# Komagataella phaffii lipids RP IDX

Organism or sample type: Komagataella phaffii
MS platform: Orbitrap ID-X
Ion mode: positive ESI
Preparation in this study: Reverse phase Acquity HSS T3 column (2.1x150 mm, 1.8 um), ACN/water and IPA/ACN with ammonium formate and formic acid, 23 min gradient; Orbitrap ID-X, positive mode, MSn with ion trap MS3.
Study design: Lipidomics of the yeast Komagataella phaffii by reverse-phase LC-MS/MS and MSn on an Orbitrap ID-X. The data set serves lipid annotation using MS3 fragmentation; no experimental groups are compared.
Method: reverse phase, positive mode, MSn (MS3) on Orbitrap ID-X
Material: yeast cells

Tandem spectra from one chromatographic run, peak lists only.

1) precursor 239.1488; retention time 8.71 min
- 89.0290 100
- 90.9790 35
- 94.9120 10
- 133.0540 16
- 147.0130 7
- 179.0120 13
- 215.7541 14
- 221.2780 12

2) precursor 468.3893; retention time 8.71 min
- 88.9710 44
- 105.1430 31
- 133.1790 100
- 134.0100 22
- 178.2320 36
- 199.0660 24
- 214.1160 22
- 329.1310 18
- 391.8140 22
- 412.8311 38
- 459.1480 18

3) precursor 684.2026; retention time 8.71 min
- 149.1040 19
- 220.9531 20
- 224.9390 10
- 238.9750 11
- 295.1640 19
- 340.4180 13
- 355.3710 49
- 358.9431 23
- 371.2870 18
- 390.2890 9
- 427.1731 15
- 429.1360 100
- 430.0730 11
- 488.8030 20
- 563.1960 10
- 577.2110 14
- 631.4380 14
- 667.8160 13

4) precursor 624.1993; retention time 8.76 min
- 216.9530 18
- 223.0800 30
- 225.2031 13
- 280.7970 8
- 284.9580 24
- 292.9260 45
- 293.2440 52
- 297.0891 26
- 298.9911 14
- 301.1581 10
- 355.0410 100
- 355.4220 19
- 362.9160 14
- 367.0450 56
- 371.0790 75
- 429.2520 8
- 442.7380 9
- 589.3380 8

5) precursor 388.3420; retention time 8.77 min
- 70.9970 14
- 89.0250 12
- 101.0160 6
- 105.0370 4
- 110.0550 3
- 111.0980 17
- 129.0470 100
- 133.0880 39
- 147.0340 29
- 152.1220 6
- 177.1600 6
- 241.2680 4
- 257.2000 11
- 258.9170 9
- 300.2990 12
- 353.7290 7
- 360.8290 8
- 371.2650 22

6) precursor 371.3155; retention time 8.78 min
- 71.0240 19
- 101.0530 34
- 111.0691 51
- 129.0630 88
- 133.1251 6
- 147.0361 100
- 240.8681 4
- 259.1290 5
- 268.3320 6
- 284.9620 5
- 285.2720 6
- 324.9760 4
- 355.0951 9

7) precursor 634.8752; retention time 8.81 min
- 132.9440 5
- 158.8180 11
- 212.0720 4
- 219.1080 4
- 221.0690 11
- 224.7500 5
- 226.9491 100
- 227.8510 4
- 243.2810 9
- 294.8320 20
- 317.0690 5
- 363.0150 24
- 384.8750 7
- 430.8500 7
- 498.9001 10
- 499.2550 6
- 567.8370 5
- 617.3661 10

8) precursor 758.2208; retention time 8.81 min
- 105.1210 15
- 209.0130 10
- 221.0540 23
- 225.0341 13
- 226.9880 14
- 281.0891 54
- 282.7780 12
- 299.0291 100
- 337.3590 9
- 355.0350 36
- 359.2410 41
- 415.0620 26
- 428.9931 54
- 431.1840 12
- 469.7490 9
- 503.0640 19
- 507.8000 11
- 573.2970 23

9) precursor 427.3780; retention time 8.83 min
- 70.9770 34
- 85.1001 26
- 106.9760 14
- 111.0331 49
- 119.0321 22
- 129.0151 49
- 185.0201 29
- 203.1571 62
- 223.2380 16
- 226.9100 27
- 254.7340 22
- 269.2290 100
- 287.2050 26
- 312.9880 20
- 314.1430 42
- 314.8900 32
- 383.8590 23
- 410.3980 38

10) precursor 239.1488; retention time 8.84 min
- 72.9591 4
- 89.0520 88
- 90.9520 8
- 94.9890 3
- 103.8510 3
- 107.0271 3
- 119.0781 8
- 124.0060 3
- 132.9780 44
- 135.1371 5
- 151.1260 14
- 176.9020 3
- 177.2311 5
- 179.0921 11
- 207.2280 3
- 239.1470 100

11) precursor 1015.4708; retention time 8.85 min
- 286.9130 39
- 309.0530 5
- 376.9350 12
- 460.9710 4
- 571.8140 6
- 602.0770 5
- 607.7390 9
- 615.7390 10
- 737.6030 6
- 879.0410 5
- 879.5530 100
- 880.5700 29
- 884.3340 4
- 902.6360 4

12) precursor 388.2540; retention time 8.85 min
- 73.0350 9
- 88.9600 48
- 111.0600 35
- 129.0130 100
- 132.9890 37
- 140.0850 6
- 147.0270 31
- 153.0861 12
- 171.0880 5
- 177.0920 16
- 222.9760 8
- 234.2700 5
- 258.2341 8
- 259.0040 8
- 324.0030 8
- 327.4000 10
- 370.6770 8
- 371.3300 34

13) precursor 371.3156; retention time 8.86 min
- 71.0550 25
- 91.1280 3
- 101.0900 17
- 111.0591 57
- 129.0461 100
- 146.9750 94
- 228.0020 3
- 241.1550 6
- 259.0910 5
- 268.3361 4
- 284.9900 7
- 354.9331 10
- 355.8030 3

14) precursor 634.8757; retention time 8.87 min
- 157.1521 7
- 159.0490 12
- 175.0100 4
- 213.0301 9
- 226.9931 100
- 244.0630 5
- 294.8911 5
- 304.9920 5
- 322.2170 4
- 356.4280 8
- 363.0030 28
- 430.3920 10
- 430.9960 10
- 490.1760 5
- 498.7660 9

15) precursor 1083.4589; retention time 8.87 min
- 105.9920 9
- 214.9290 8
- 287.0050 11
- 308.8340 20
- 374.3571 10
- 376.8401 21
- 444.7020 14
- 445.0780 14
- 445.5160 12
- 755.3520 6
- 799.0340 19
- 805.5670 11
- 861.4880 7
- 879.4740 100
- 879.9910 9
- 881.0170 11
- 1015.5700 6
- 1047.5330 11

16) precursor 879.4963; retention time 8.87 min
- 142.0432 3
- 145.9811 3
- 147.0967 5
- 147.1028 9
- 147.1098 11
- 147.1165 8
- 147.1346 4
- 163.1293 4
- 286.9901 100
- 294.1803 4
- 305.0018 5
- 311.3301 4
- 337.1438 4
- 428.9616 4
- 446.8641 5
- 461.2027 12
- 781.1608 5
- 879.4927 6

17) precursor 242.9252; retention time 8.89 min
- 67.0491 9
- 87.0690 17
- 106.8521 100
- 113.9440 12
- 123.0190 9
- 136.9870 21
- 150.9490 9
- 156.0420 18
- 174.8920 15
- 177.8640 30
- 180.0150 19
- 181.9150 14
- 195.2331 9
- 201.1180 15
- 208.2141 32
- 209.8870 18
- 226.1471 34
- 226.7721 20

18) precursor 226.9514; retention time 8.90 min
- 84.9580 17
- 90.9950 100
- 126.0470 8
- 162.9301 5

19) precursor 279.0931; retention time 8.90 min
- 56.9900 20
- 90.8700 7
- 143.1701 7
- 149.0241 39
- 164.8861 34
- 167.0460 11
- 201.1720 7
- 218.9130 17
- 219.2270 22
- 221.0770 13
- 223.0401 64
- 236.9300 20
- 243.1220 9
- 251.0191 100

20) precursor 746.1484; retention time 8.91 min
- 223.0550 29
- 225.0121 31
- 281.0961 10
- 298.9641 19
- 355.0230 45
- 415.0500 94
- 415.4520 11
- 419.0630 20
- 432.4410 15
- 475.4410 10
- 489.0950 100
- 504.9910 9
- 506.8050 11
- 561.2860 28
- 561.6260 9
- 623.2471 8
- 711.2350 32
- 713.1940 9

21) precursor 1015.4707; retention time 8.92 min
- 246.8070 4
- 286.9110 45
- 288.6950 4
- 301.3460 4
- 308.9380 12
- 437.4590 7
- 573.8340 5
- 600.9200 9
- 623.0110 5
- 879.5860 100
- 880.1370 5
- 947.4600 9

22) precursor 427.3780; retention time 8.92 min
- 71.0140 24
- 100.9710 18
- 129.1071 100
- 203.1560 49
- 208.9330 12
- 236.1691 29
- 239.0600 12
- 244.8170 9
- 269.1660 68
- 280.1260 16

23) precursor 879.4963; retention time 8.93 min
- 98.1310 4
- 131.1530 5
- 286.9970 100
- 295.7870 5
- 304.6710 7
- 358.8520 6
- 362.7360 6
- 461.3580 8
- 462.0391 7
- 529.0470 10
- 576.5660 6
- 576.8750 6
- 602.4510 42
- 668.8600 4
- 717.5150 8
- 782.5430 7
- 811.3860 7
- 833.5690 6

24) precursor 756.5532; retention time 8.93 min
- 255.2300 21
- 416.8210 19
- 475.0650 14
- 476.3191 93
- 484.9761 22
- 494.4670 87
- 502.4320 100
- 520.1660 28
- 520.5000 14
- 549.7120 17
- 587.1230 14
- 587.5361 25
- 599.4460 16
- 619.8580 13
- 620.5920 18
- 688.8000 19
- 714.4540 12
- 747.7760 12

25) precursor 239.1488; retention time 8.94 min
- 89.0020 100
- 90.9970 7
- 121.0150 7
- 123.0990 9
- 151.1170 11
- 163.0521 25
- 175.1001 7
- 175.9690 7
- 178.9060 9
- 179.2220 8
- 193.9340 7
- 194.9110 5
- 202.9880 16

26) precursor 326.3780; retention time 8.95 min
- 71.0021 99
- 87.0440 51
- 99.0100 55
- 175.0570 82
- 183.1250 41
- 185.9800 26
- 191.0940 38
- 220.9050 35
- 229.9160 48
- 233.0720 81
- 258.7330 40
- 273.1160 69
- 284.6850 100
- 308.9320 41
- 309.3270 37

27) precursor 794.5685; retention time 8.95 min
- 124.9510 14
- 184.0420 100
- 320.8340 13
- 348.9260 6
- 384.6950 10
- 441.0201 11
- 462.8560 7
- 476.3641 6
- 516.5801 8
- 543.7661 15
- 611.4590 15
- 735.4960 24

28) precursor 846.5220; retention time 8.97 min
- 146.8600 6
- 237.2100 4
- 242.9210 5
- 554.8610 3
- 573.6381 11
- 595.4360 37
- 595.7760 4
- 596.3830 6
- 718.9420 4
- 719.4740 9
- 778.5830 100
- 779.2420 4

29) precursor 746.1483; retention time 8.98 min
- 221.2620 6
- 222.9270 31
- 225.1090 12
- 280.9450 18
- 296.9491 32
- 298.9730 24
- 344.6770 12
- 355.1980 15
- 371.7690 7
- 373.2120 11
- 415.1030 100
- 419.0990 22
- 489.0220 64
- 505.3581 7
- 561.2610 11
- 561.6291 12
- 639.3200 6
- 641.2850 7

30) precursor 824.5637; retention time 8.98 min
- 243.9110 3
- 419.2060 3
- 420.1460 4
- 552.0820 4
- 574.9960 3
- 575.4301 100
- 575.7810 11
- 576.2811 6

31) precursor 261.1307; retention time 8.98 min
- 88.8780 20
- 131.0710 32
- 141.9670 100
- 153.9840 37
- 155.8760 40
- 174.0431 32
- 189.0500 26
- 201.2140 43
- 202.2180 67
- 220.1060 30

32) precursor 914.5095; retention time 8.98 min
- 147.0090 10
- 367.2740 7
- 554.7460 4
- 573.4600 6
- 577.1190 6
- 592.8220 6
- 593.9670 8
- 595.5870 36
- 596.4490 18
- 643.1631 9
- 719.3680 18
- 719.7810 13
- 732.6730 7
- 778.5530 100
- 779.0000 17
- 779.5820 25
- 794.5740 6
- 846.9150 4

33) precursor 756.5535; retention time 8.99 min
- 476.2470 12
- 476.7100 11
- 477.2610 4
- 488.5450 4
- 492.2790 5
- 494.3530 100
- 502.3610 67
- 520.4230 31
- 552.7700 8
- 571.4290 5
- 573.4011 21
- 573.7500 17
- 586.4430 10
- 587.5230 13
- 620.0941 6
- 620.8870 19
- 669.5940 6
- 688.9310 5

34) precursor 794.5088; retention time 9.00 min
- 104.9260 5
- 122.9230 4
- 163.0220 18
- 184.0620 100
- 192.8030 6
- 208.0650 7
- 340.9160 10
- 596.6240 6
- 611.3810 7
- 735.4830 55
- 735.9210 16

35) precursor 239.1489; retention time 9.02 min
- 89.0751 66
- 119.1080 7
- 131.0971 7
- 133.0971 46
- 137.0700 7
- 179.0790 18
- 180.8871 21
- 211.1180 6
- 221.1430 14
- 239.1481 100

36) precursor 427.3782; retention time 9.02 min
- 71.0161 16
- 83.0060 10
- 97.0111 21
- 100.9910 16
- 106.8910 9
- 110.9750 16
- 129.0920 35
- 180.8760 8
- 185.1360 25
- 203.1500 100
- 240.0391 8
- 269.2760 18
- 306.9230 10
- 319.1400 14
- 348.8200 10
- 367.1270 20
- 410.7600 14

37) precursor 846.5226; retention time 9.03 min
- 146.9570 9
- 595.5380 32
- 596.6280 4
- 719.5281 25
- 720.1080 3
- 778.2150 3
- 778.6000 100
- 779.6431 5

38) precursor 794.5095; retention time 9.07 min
- 86.1230 5
- 162.9231 45
- 184.0670 96
- 356.7380 7
- 534.7780 9
- 540.1711 19
- 573.6530 24
- 735.2300 9
- 735.5310 100

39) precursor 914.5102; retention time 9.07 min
- 146.9550 11
- 417.7691 5
- 422.0450 3
- 465.0560 3
- 515.6150 5
- 573.4001 7
- 574.1420 3
- 595.6860 38
- 596.8400 4
- 719.5170 45
- 720.6710 6
- 778.6160 100
- 778.9980 10
- 779.6090 16
- 846.6740 3

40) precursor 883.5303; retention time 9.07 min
- 95.0571 5
- 121.1090 3
- 283.0421 100
- 429.8720 4
- 461.0160 3
- 596.6021 5
- 601.2031 8
- 601.5911 31
- 621.3651 4
- 623.3980 8
- 623.7560 10
- 637.6730 4
- 641.5421 6

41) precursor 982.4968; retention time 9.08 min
- 146.9380 5
- 282.2700 5
- 299.0050 10
- 380.1780 6
- 564.4740 6
- 573.5110 5
- 595.1790 7
- 595.5610 34
- 636.7510 4
- 717.8000 5
- 719.5190 34
- 778.3491 8
- 778.6730 100
- 779.2200 17
- 779.5660 4
- 846.5400 17
- 865.3760 4
- 955.5740 5

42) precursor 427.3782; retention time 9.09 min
- 82.9430 20
- 85.0830 47
- 129.0350 93
- 139.0400 46
- 147.1190 19
- 149.0070 21
- 203.0470 100
- 223.0100 15
- 244.7450 20
- 269.3220 47
- 306.8120 30
- 312.7410 46
- 323.2550 23
- 382.0861 27
- 383.2430 24

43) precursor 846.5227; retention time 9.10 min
- 146.9120 13
- 383.0580 4
- 439.0261 3
- 486.9641 3
- 595.4700 37
- 719.5100 36
- 721.5240 5
- 778.6000 100
- 779.5900 4
- 780.9640 3

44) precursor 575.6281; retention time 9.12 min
- 79.0560 14
- 81.1060 85
- 83.0651 37
- 85.0451 38
- 91.0990 8
- 93.0820 22
- 95.0820 100
- 97.1301 29
- 105.0290 8
- 107.0770 14
- 109.1060 57
- 111.0810 7
- 119.1210 7
- 121.1320 19
- 123.0990 30
- 133.0970 10
- 135.0890 13
- 137.1291 9

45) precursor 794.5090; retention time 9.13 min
- 162.9430 19
- 184.2230 38
- 216.7970 10
- 339.8281 11
- 451.2860 13
- 454.8170 14
- 470.2660 29
- 486.9910 9
- 522.6490 18
- 528.8050 10
- 540.5780 28
- 588.6810 14
- 597.1800 9
- 611.3221 49
- 735.3491 100
- 735.6730 31
- 738.3820 16
- 739.3880 15

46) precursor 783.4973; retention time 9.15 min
- 121.0341 8
- 184.8530 9
- 186.1330 6
- 208.0330 100
- 209.0980 21
- 576.4850 39
- 577.0181 6
- 579.7240 5
- 598.6060 8
- 598.9761 5
- 696.3250 4
- 704.9031 7
- 779.6390 7

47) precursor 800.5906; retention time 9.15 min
- 147.9420 4
- 184.1290 100
- 319.1860 7
- 402.3830 10
- 450.9380 13
- 481.6891 7
- 551.0410 10
- 674.6620 5
- 698.6841 8
- 713.2490 10
- 732.7530 6
- 756.0671 16
- 756.7960 73
- 778.7320 16
- 800.6000 19

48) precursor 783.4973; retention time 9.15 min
- 526.8070 6
- 576.5421 100
- 577.1180 4
- 579.8230 6
- 597.6420 6
- 598.5890 98
- 600.5860 4
- 616.4680 7
- 647.5281 12
- 685.4970 9
- 685.8110 5
- 687.0140 5
- 696.5340 46
- 697.2730 14
- 715.1630 5
- 715.7010 6
- 719.5820 5
- 727.5660 5

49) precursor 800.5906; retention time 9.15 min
- 596.9550 7
- 597.8661 5
- 611.1110 3
- 617.4371 13
- 664.6430 8
- 713.5350 36
- 730.7380 3
- 732.5671 15
- 741.6661 10
- 754.5040 4
- 756.5941 100
- 756.9811 19
- 757.6150 3
- 777.3491 3

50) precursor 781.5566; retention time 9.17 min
- 442.8101 3
- 526.1910 3
- 575.5660 95
- 597.5590 99
- 615.6190 7
- 646.7550 7
- 684.5050 25
- 684.9930 6
- 695.5190 100
- 696.0940 4
- 714.8190 5

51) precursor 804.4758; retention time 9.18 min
- 230.0000 3
- 437.2560 7
- 461.2840 10
- 717.4670 100

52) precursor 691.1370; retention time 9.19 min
- 225.0330 30
- 269.0750 14
- 285.9490 12
- 287.0730 34
- 299.9400 31
- 355.1760 33
- 356.1020 16
- 357.0970 65
- 358.1140 100
- 358.6660 17
- 359.0920 38
- 360.0690 77
- 373.0901 34
- 374.1840 20
- 374.9560 12
- 375.3150 35
- 432.1250 10
- 554.7500 12

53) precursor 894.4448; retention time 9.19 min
- 189.9390 4
- 190.9310 4
- 357.2010 9
- 501.1590 7
- 735.1210 4
- 739.5440 89
- 740.4250 5
- 790.7940 4
- 826.0840 5
- 826.5200 100
- 858.8660 6
- 894.4510 72

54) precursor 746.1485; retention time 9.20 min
- 105.0170 7
- 223.1950 33
- 226.7860 14
- 297.0310 40
- 298.8170 24
- 344.8320 11
- 345.7420 8
- 356.7960 7
- 359.8380 18
- 374.8480 9
- 400.9060 53
- 413.9490 10
- 414.4370 9
- 415.0910 100
- 431.1380 25
- 489.0580 87
- 503.3250 10
- 505.5020 17

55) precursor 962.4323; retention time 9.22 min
- 418.9141 5
- 461.2161 4
- 739.5400 47
- 740.5480 3
- 779.3651 5
- 826.5400 100
- 827.4190 6
- 894.0510 3
- 894.5010 51

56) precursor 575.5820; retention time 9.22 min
- 79.0110 14
- 81.0220 100
- 83.1151 34
- 93.0660 25
- 97.0891 24
- 105.0601 7
- 107.1351 18
- 109.1491 63
- 111.1060 10
- 119.1160 10
- 121.0651 16
- 123.1500 32
- 133.0791 13
- 135.1120 10
- 137.1221 16
- 147.0630 8
- 161.1020 7
- 175.1400 7

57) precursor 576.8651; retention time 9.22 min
- 79.0760 13
- 81.0881 98
- 83.0651 33
- 85.0930 36
- 91.0790 9
- 93.0611 20
- 95.1291 100
- 96.0800 9
- 97.1060 26
- 107.1160 12
- 109.1370 52
- 119.1111 7
- 121.0731 18
- 123.1471 28
- 133.0851 10
- 135.0510 10
- 137.1580 10
- 175.1050 8

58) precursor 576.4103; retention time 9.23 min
- 89.0350 52
- 121.1590 12
- 133.0060 35
- 146.9670 19
- 167.0040 12
- 173.0321 11
- 177.8690 12
- 277.1880 84
- 286.1250 12
- 321.2570 14
- 337.2010 20
- 365.1930 20
- 447.3100 55
- 514.9601 22
- 518.8381 16
- 559.4680 100
- 559.8350 11
- 560.4770 13

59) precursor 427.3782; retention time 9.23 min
- 70.9210 26
- 85.0220 100
- 90.9700 28
- 110.9980 76
- 120.9080 51
- 129.1541 61
- 139.1690 76
- 156.0880 65
- 185.1090 63
- 269.0690 61
- 281.3520 32
- 315.2310 32
- 319.6720 27
- 328.8300 48
- 359.1970 60
- 391.4441 22

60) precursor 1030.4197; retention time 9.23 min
- 227.8390 4
- 235.1700 5
- 409.8291 4
- 437.2080 9
- 461.1850 11
- 564.2060 5
- 739.4410 40
- 740.4890 3
- 766.4210 5
- 826.6000 100
- 827.2541 21
- 893.8990 6
- 894.4561 55
- 895.4080 5
- 897.6050 7
- 962.6570 6
- 984.6140 8
